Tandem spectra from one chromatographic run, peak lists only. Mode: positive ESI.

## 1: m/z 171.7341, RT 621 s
mz 85.0285 abund 18
mz 103.0390 abund 100
mz 104.0425 abund 4
mz 111.1478 abund 25

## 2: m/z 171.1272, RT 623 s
mz 85.0285 abund 16
mz 103.0390 abund 100
mz 111.1479 abund 27

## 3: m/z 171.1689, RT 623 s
mz 85.0286 abund 2
mz 103.0390 abund 14
mz 111.1479 abund 4
mz 171.1690 abund 100

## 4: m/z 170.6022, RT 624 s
mz 85.0285 abund 20
mz 103.0390 abund 100
mz 111.1479 abund 29

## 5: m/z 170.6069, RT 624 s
mz 85.0284 abund 17
mz 103.0390 abund 100
mz 111.1479 abund 25

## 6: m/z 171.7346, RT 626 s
mz 85.0285 abund 17
mz 103.0390 abund 100
mz 104.0425 abund 4
mz 111.1479 abund 25

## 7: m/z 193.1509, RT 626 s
mz 125.0209 abund 100
mz 126.8317 abund 3
mz 144.1536 abund 4
mz 166.9444 abund 4
mz 193.1510 abund 44

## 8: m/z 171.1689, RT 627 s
mz 85.0285 abund 2
mz 103.0390 abund 14
mz 111.1479 abund 4
mz 171.1689 abund 100

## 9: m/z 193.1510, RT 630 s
mz 74.0127 abund 5
mz 123.1401 abund 6
mz 125.0209 abund 100
mz 193.1513 abund 47

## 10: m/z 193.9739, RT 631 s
mz 58.0655 abund 41
mz 74.0854 abund 6
mz 125.0212 abund 8
mz 135.0442 abund 100

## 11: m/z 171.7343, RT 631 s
mz 85.0284 abund 18
mz 103.0390 abund 100
mz 104.0423 abund 4
mz 111.1479 abund 27

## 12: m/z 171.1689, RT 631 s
mz 85.0284 abund 2
mz 103.0390 abund 14
mz 111.1480 abund 3
mz 171.1690 abund 100

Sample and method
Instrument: Q Exactive HF
Preparation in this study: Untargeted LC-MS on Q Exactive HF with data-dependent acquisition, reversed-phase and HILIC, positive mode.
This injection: run type: pooled QC; method: HILIC, positive mode, DDA
Data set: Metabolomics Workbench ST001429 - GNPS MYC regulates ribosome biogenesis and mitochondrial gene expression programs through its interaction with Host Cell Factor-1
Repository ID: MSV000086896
